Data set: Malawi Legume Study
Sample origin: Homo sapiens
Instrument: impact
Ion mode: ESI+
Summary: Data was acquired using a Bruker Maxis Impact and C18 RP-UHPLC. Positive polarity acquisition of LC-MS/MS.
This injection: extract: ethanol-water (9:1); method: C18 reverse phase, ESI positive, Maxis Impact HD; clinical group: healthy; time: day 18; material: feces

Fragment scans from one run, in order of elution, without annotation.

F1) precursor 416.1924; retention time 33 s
107.049	100
146.083	13
161.056	10
164.093	11
217.127	8
235.102	10
292.142	18
374.972	6
398.176	29
416.189	62

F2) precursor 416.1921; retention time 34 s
107.048	100
129.057	8
146.077	14
149.062	13
161.070	11
164.092	10
235.094	9
292.135	9
398.178	22
416.195	54

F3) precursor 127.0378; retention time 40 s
81.031	3
84.959	30
102.970	16
103.008	6
103.947	3
114.012	7
127.038	100

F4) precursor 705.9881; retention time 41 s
108.040	10
293.049	10
415.982	8
602.027	17
603.013	13
611.557	9
626.084	8
644.010	100
685.972	12
705.981	40

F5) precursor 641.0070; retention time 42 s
246.918	8
248.984	8
259.996	8
264.061	8
424.004	9
460.979	8
508.060	9
602.025	34
631.495	9
641.003	100

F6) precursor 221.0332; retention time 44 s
84.961	12
90.979	8
119.074	17
130.064	9
158.100	15
159.099	13
176.105	100
194.051	8
203.022	9
216.968	13

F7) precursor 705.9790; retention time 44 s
393.981	4
405.127	6
510.516	5
602.016	13
622.040	8
643.912	5
644.007	100
645.016	13
685.928	5
703.685	6

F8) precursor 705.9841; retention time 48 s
84.960	6
150.057	6
267.959	7
472.216	10
514.013	7
535.142	8
602.014	15
643.958	7
644.010	100
659.040	7

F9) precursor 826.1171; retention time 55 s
188.068	17
189.074	5
203.050	7
205.098	11
206.096	5
540.013	5
541.010	5
622.028	100
623.027	14
644.008	11

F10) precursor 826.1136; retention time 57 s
188.072	15
189.073	4
203.054	9
205.099	43
206.098	6
540.005	5
621.898	5
622.028	100
623.026	17
644.013	15

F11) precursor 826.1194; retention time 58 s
188.070	28
189.077	6
203.052	8
205.096	35
206.100	7
415.976	5
558.024	5
622.026	100
623.032	10
644.020	8

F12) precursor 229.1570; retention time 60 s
86.095	48
116.070	100
117.071	12
155.005	10
156.069	13
163.940	10
169.037	7
173.999	7
180.961	10
204.971	7

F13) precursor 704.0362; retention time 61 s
203.099	6
222.012	6
248.980	7
298.922	7
348.035	6
396.949	7
582.030	7
602.022	13
644.012	100
645.013	9

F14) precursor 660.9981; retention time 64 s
125.998	56
276.023	67
287.944	71
315.079	58
353.027	73
399.067	58
455.994	58
597.497	58
622.037	71
641.487	100

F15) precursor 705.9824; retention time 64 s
245.082	7
299.061	7
371.976	7
518.006	9
602.024	8
644.010	100
645.016	11
645.046	9
657.993	7
705.989	27

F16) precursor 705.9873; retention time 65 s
268.040	10
316.049	9
582.010	10
584.017	14
602.022	24
643.957	15
644.005	100
645.020	15
685.954	10
705.985	43

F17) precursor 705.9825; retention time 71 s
86.910	6
267.043	7
540.000	6
602.014	18
603.008	7
643.953	9
644.012	100
645.016	10
685.966	7
705.979	35

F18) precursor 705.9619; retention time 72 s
247.926	8
352.054	8
393.376	7
455.988	9
602.026	24
622.043	10
641.013	10
644.010	100
645.012	15
685.022	8

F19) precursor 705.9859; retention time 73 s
172.010	7
185.013	7
228.975	9
518.006	7
576.147	8
602.024	32
622.036	9
644.014	100
645.009	14
705.981	55

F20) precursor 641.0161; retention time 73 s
189.943	10
307.066	16
352.958	12
457.982	11
518.016	11
582.006	21
602.016	61
602.062	17
603.026	11
641.008	100

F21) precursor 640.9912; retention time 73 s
315.933	23
332.946	29
435.925	24
479.512	24
519.993	31
538.013	21
542.005	21
542.408	24
602.022	100
622.037	24

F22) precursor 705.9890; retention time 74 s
309.055	7
370.910	7
432.476	9
441.992	8
602.022	12
644.013	100
645.010	7
685.494	7
685.982	14
705.987	44

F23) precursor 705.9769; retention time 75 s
88.110	7
306.932	8
352.005	9
402.955	9
602.023	16
644.012	100
645.005	15
646.012	9
657.982	13
705.979	45

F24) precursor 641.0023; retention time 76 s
253.985	8
264.060	8
485.388	7
518.007	12
562.013	12
602.017	70
603.021	8
622.033	8
637.979	11
640.999	100

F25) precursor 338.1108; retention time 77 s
154.946	9
224.123	6
279.009	6
295.067	6
303.051	6
305.928	6
310.920	12
327.929	7
336.404	8
338.109	100

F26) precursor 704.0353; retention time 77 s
272.979	8
309.230	9
602.025	21
622.011	8
622.049	8
643.918	6
644.012	100
644.609	6
645.014	27
698.005	7

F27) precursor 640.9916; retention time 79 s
223.112	68
347.955	74
349.997	68
358.894	76
522.948	92
562.006	92
600.776	74
602.015	100
611.932	74
622.030	89

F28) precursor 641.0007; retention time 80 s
398.965	14
518.010	13
519.996	17
540.006	11
563.018	11
595.426	12
602.020	56
622.037	16
637.973	14
641.003	100

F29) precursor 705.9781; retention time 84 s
167.942	5
264.871	5
311.949	5
367.946	5
444.908	5
622.039	6
644.006	100
645.005	14
685.971	7
705.976	33

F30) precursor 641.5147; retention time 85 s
183.850	28
249.936	27
270.938	27
367.415	31
396.971	36
460.842	25
542.004	31
585.634	26
601.914	29
602.021	100

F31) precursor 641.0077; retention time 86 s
195.066	8
311.946	9
452.750	11
477.562	8
562.007	18
579.860	8
602.023	38
604.044	8
622.034	9
641.003	100

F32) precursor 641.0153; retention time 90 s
266.930	8
310.908	10
375.977	12
377.101	11
393.974	13
457.975	12
518.001	10
521.010	11
602.029	26
641.007	100

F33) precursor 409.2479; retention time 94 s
98.057	42
111.043	26
188.069	28
195.114	30
215.132	82
312.194	100
313.201	65
317.996	28
335.189	29
398.028	50

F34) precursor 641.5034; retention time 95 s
125.991	12
353.957	15
405.844	16
418.946	13
431.041	14
455.989	14
529.997	14
561.996	20
582.003	14
602.027	100

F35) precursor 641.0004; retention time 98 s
125.974	13
226.981	18
326.051	14
456.984	15
512.026	16
517.998	16
540.021	15
599.966	13
602.019	100
641.004	100

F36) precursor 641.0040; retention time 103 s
343.918	16
484.018	14
518.010	13
526.062	12
562.024	15
582.020	21
602.011	27
603.036	28
631.511	17
641.002	100

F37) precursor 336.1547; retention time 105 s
152.018	25
182.924	29
204.003	25
259.121	23
267.964	39
277.146	37
292.962	29
308.984	32
331.129	30
336.153	100

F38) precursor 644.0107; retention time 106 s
270.027	2
369.116	2
582.035	2
602.021	10
622.014	2
637.966	2
641.001	20
641.502	7
642.434	2
644.012	100

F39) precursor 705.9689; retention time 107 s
266.993	11
495.847	7
602.041	9
622.043	13
624.278	8
644.009	100
645.015	11
677.998	9
678.912	9
705.979	38

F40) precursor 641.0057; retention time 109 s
189.035	29
228.986	24
251.941	27
259.971	30
284.050	24
289.938	30
438.125	29
542.010	27
582.035	29
602.022	100

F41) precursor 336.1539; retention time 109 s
137.106	5
163.034	5
173.045	8
181.057	7
264.997	5
266.952	5
294.962	5
295.040	6
320.109	5
336.151	100

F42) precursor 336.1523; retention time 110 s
159.089	4
172.948	5
225.089	5
246.194	6
309.141	5
311.991	6
318.141	5
319.120	6
330.926	6
336.150	100

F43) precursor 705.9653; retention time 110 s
291.948	6
468.158	6
488.575	6
489.875	5
601.985	6
602.022	14
629.118	6
644.010	100
645.014	15
646.009	6

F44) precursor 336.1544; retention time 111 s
116.986	4
149.059	4
190.075	4
230.022	4
249.156	4
311.056	4
317.123	5
319.250	4
329.086	4
336.153	100

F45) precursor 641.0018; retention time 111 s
125.993	16
400.968	13
435.162	13
459.540	13
518.011	17
542.006	14
562.006	13
602.020	80
603.021	17
641.003	100

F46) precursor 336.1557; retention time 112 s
75.046	8
132.037	7
146.060	7
164.985	7
247.021	9
255.070	7
272.043	12
299.112	10
306.065	7
336.153	100

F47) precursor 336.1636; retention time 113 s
84.044	52
120.054	46
120.081	100
172.983	54
219.150	54
279.062	54
280.926	52
285.129	48
290.989	46
330.931	58

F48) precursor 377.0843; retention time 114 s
135.046	9
138.988	7
159.095	8
172.057	7
183.040	7
214.145	8
222.941	7
265.184	7
321.180	12
377.090	100

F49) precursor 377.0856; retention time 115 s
213.824	9
233.065	5
313.174	5
323.198	8
331.079	7
339.189	10
357.204	7
359.075	6
367.000	5
377.086	100

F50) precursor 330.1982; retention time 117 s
86.096	70
98.060	37
149.058	67
156.073	61
183.148	100
211.144	57
255.146	38
274.157	50
294.178	33
330.196	57

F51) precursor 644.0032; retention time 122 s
194.074	3
211.950	3
373.974	3
541.996	4
602.021	14
603.024	4
622.032	4
640.774	3
641.000	16
644.010	100

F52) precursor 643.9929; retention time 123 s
309.949	23
371.970	21
373.965	19
455.988	26
497.729	19
582.013	30
602.017	77
637.974	23
640.998	100
642.017	24

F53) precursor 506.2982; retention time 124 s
98.056	6
172.954	7
178.007	8
195.110	13
215.143	19
312.192	23
409.242	14
418.152	6
454.178	7
506.297	100

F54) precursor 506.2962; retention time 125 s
126.057	5
195.112	4
213.120	6
215.142	20
239.082	5
312.190	18
313.203	7
407.201	6
409.245	16
506.295	100

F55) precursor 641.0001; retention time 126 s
113.059	19
189.074	32
325.114	22
477.983	25
540.016	22
582.012	44
586.986	20
602.020	85
631.663	19
641.000	100

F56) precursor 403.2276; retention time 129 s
156.077	30
196.134	18
214.148	28
330.199	24
385.217	100
385.710	13
394.222	30
394.725	31
395.227	13
403.231	11

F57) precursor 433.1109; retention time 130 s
107.049	100
122.029	13
129.055	11
181.007	11
191.065	7
235.105	13
287.048	8
327.072	9
416.078	7
433.111	19

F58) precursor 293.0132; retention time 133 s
120.085	7
129.059	8
130.083	7
131.047	7
139.037	16
140.032	9
165.054	12
231.168	6
268.087	7
293.011	100

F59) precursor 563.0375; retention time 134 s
171.058	5
222.990	5
268.088	5
271.033	10
292.973	6
293.013	100
294.014	15
295.011	7
311.027	10
490.420	6

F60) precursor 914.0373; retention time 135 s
204.083	9
266.057	7
271.037	9
293.014	100
294.016	17
295.013	20
371.012	7
644.013	30
722.161	8
837.883	8

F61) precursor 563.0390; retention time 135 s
249.955	6
293.014	100
294.025	7
295.013	11
330.198	5
337.169	6
363.009	7
397.047	6
410.009	9
561.243	6

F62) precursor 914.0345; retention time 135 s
204.098	8
271.028	11
293.015	100
294.013	18
294.998	11
345.006	8
421.100	8
466.421	9
622.062	10
644.017	17

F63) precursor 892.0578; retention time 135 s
156.012	20
158.006	6
271.032	61
272.034	5
273.028	7
351.956	7
477.995	5
540.012	7
622.029	100
623.032	26

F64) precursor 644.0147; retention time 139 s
126.056	4
204.062	3
222.012	3
366.132	3
495.160	3
602.021	12
603.026	5
640.999	13
641.514	4
644.009	100

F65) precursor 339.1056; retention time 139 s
140.072	4
147.045	36
216.996	4
272.080	4
306.843	4
336.993	6
337.034	8
337.104	100

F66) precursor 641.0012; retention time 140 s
140.060	70
144.073	75
331.148	56
331.742	63
336.859	56
380.823	60
534.027	58
602.024	100
625.150	60
637.979	89

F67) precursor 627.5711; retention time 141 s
245.936	6
246.923	9
247.929	7
399.038	6
429.058	7
542.019	8
622.026	22
624.034	100
625.029	18
625.606	7

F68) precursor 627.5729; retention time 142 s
227.929	6
248.930	8
415.986	6
429.046	7
478.999	5
542.007	7
560.017	7
622.020	16
624.035	100
625.031	20

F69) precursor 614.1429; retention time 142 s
200.144	24
368.017	20
427.097	18
479.089	25
497.099	24
530.898	18
581.110	40
596.113	26
599.139	100
600.140	25

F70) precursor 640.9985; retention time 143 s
229.942	18
242.954	22
435.064	19
521.946	19
537.140	45
602.029	88
623.047	22
637.988	21
638.633	20
641.007	100

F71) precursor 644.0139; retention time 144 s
160.040	1
309.961	2
399.000	2
562.010	3
582.022	2
602.045	2
622.037	2
641.006	13
641.498	4
644.010	100

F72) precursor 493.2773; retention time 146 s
95.084	7
129.130	8
173.122	10
231.096	10
247.049	9
265.915	8
410.055	11
453.075	9
481.564	8
493.278	100

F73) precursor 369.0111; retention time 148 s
145.029	15
167.997	12
177.055	100
178.056	22
178.951	13
228.162	11
246.921	15
269.935	19
328.733	12
360.037	14

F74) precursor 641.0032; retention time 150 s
217.084	7
225.979	7
318.992	6
393.969	7
443.190	8
602.023	31
603.024	7
622.005	7
639.318	10
641.003	100

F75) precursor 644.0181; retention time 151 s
328.717	4
343.119	4
365.132	5
518.010	4
582.027	4
602.023	18
603.002	5
641.004	20
641.481	4
644.010	100

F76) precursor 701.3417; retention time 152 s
126.054	15
138.054	13
168.067	31
209.015	9
366.139	26
444.244	14
593.223	10
602.022	12
622.019	11
644.005	100

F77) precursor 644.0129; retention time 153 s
278.958	5
366.948	5
399.069	5
518.020	5
602.016	11
637.970	5
640.996	10
641.500	6
642.028	9
644.013	100

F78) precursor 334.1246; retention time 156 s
95.064	39
149.060	87
150.051	37
151.096	100
169.079	43
206.047	41
223.107	37
254.927	39
283.195	47
288.105	40

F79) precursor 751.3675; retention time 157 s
138.054	74
168.065	45
186.075	24
204.087	52
205.094	14
366.142	100
367.139	12
545.298	30
546.296	14
670.842	15

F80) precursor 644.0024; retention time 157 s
274.110	4
300.068	3
348.960	3
456.015	3
540.003	4
602.015	18
619.972	5
641.002	11
641.501	5
644.011	100

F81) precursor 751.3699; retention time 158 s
126.054	17
138.054	52
168.065	46
171.113	16
181.100	16
186.074	30
204.088	72
366.143	100
367.146	40
545.294	39

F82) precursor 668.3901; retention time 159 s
204.085	33
409.243	17
412.979	14
545.281	20
614.351	30
622.029	100
623.006	15
632.363	16
651.382	16
668.381	43

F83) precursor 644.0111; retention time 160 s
393.979	3
437.142	3
602.024	10
603.021	3
622.028	3
640.933	4
641.005	38
641.504	5
642.355	3
644.011	100

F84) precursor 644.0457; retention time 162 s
219.041	28
264.984	31
284.114	23
344.004	23
354.997	24
525.424	33
562.002	31
602.011	100
641.004	68
641.504	67

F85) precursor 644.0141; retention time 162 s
291.928	3
455.987	2
517.011	2
582.018	2
602.024	5
603.033	5
641.005	20
641.505	3
642.008	3
644.012	100

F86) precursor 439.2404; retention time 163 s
147.044	100
176.991	12
203.115	13
204.103	73
223.154	11
275.179	25
292.203	89
323.092	15
386.096	11
439.245	31

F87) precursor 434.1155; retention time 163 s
147.043	50
204.101	49
255.065	36
283.051	57
284.065	89
313.073	100
323.089	24
325.074	43
367.078	38
397.092	76

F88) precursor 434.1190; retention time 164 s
283.060	100
284.070	43
309.077	38
313.071	97
314.067	36
323.087	32
337.069	29
379.083	30
397.089	68
415.102	71

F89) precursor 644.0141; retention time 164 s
88.970	5
254.870	4
284.980	4
313.028	4
428.372	4
562.008	4
601.997	8
641.004	16
641.500	5
644.010	100

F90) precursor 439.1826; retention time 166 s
147.044	100
148.047	16
204.100	69
221.131	13
274.192	13
275.178	21
292.200	90
293.208	23
420.236	11
421.211	15

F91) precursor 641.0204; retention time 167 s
144.066	67
213.125	73
256.943	73
309.040	71
312.303	69
507.407	96
561.983	69
587.014	69
602.022	100
621.316	84

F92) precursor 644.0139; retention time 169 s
166.118	4
204.102	5
331.953	5
447.089	4
582.057	4
602.023	19
622.018	5
641.003	30
641.499	6
644.013	100

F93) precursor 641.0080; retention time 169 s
204.080	19
210.085	16
302.052	16
348.158	16
596.084	17
602.025	100
604.047	17
622.033	22
639.339	28
641.002	77

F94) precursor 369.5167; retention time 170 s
120.975	73
156.998	57
235.036	63
247.910	69
247.930	67
296.947	64
331.945	67
349.010	100
359.240	69
367.218	60

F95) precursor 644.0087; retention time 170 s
215.135	6
244.178	5
257.093	5
518.011	5
602.031	7
603.030	5
641.000	16
641.496	8
642.008	8
644.007	100

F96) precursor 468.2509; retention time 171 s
117.033	7
119.051	10
145.026	15
147.044	15
177.057	27
204.094	8
234.111	11
292.210	12
322.216	18
468.253	100

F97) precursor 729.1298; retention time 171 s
85.026	14
285.035	14
319.028	100
320.032	24
481.088	15
567.093	12
587.144	14
621.168	11
622.018	29
725.424	14

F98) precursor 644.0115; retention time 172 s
327.885	4
550.112	3
582.008	3
602.024	13
622.034	4
622.311	4
641.001	22
641.510	10
642.005	4
644.009	100

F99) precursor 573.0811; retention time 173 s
211.144	9
227.050	7
271.038	10
304.060	7
324.023	8
325.033	8
497.224	6
518.318	7
529.096	10
573.085	100

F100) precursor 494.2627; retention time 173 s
128.111	24
147.045	31
204.099	19
255.111	21
256.096	23
301.120	100
302.108	41
348.227	23
460.131	26
494.268	56
